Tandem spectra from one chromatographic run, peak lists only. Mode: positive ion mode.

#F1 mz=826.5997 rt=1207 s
104.1067 14
132.1020 5
184.0735 100
824.6523 8
826.6043 23

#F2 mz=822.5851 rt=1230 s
104.1065 100
132.1014 34
184.0729 37
820.5696 20
822.5842 91

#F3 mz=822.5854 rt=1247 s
86.0960 5
104.1065 100
132.1014 34
184.0728 42
822.5854 73

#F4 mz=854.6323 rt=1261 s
104.1066 57
132.1013 20
184.0727 5
854.6331 100

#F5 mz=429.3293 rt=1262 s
79.0534 5
105.0694 67
165.0900 13
429.3282 100

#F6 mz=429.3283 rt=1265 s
83.0849 6
105.0694 58
149.1322 13
167.1429 19
429.3287 100

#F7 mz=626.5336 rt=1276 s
81.0691 4
85.0280 100
101.0705 35
144.1011 9
626.5322 100

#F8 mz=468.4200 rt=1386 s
83.0850 14
97.1006 14
123.1170 2
468.4192 100

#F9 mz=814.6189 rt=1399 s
104.1070 22
184.0734 31
338.3416 4
814.6174 100

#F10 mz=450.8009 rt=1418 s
71.0857 4
88.0391 13
109.1019 4
184.0732 20
225.1675 7
358.2958 100

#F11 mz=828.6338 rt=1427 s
104.1069 46
132.1019 15
184.0732 100
826.5936 4
828.6315 44

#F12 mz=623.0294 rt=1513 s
125.9911 18
248.9793 11
269.9362 19
290.9273 20
311.9486 15
331.9550 38
353.9568 16
393.9718 56
413.9780 30
455.9884 43
540.0063 100

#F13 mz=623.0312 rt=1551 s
125.9913 19
269.9384 18
289.9437 27
331.9556 37
351.9622 28
393.9721 67
415.9755 35
540.0070 100

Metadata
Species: Orbicella faveolata
Instrument: impact II
Study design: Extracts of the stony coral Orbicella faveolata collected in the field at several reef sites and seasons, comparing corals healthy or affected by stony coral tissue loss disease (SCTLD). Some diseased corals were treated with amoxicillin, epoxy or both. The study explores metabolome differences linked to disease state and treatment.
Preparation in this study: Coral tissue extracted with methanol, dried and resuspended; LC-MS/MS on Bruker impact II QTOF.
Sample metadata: setting: Sand; health: SCTLD present; treatment: amoxicillin; time: Fall; material: coral tissue extract
Title: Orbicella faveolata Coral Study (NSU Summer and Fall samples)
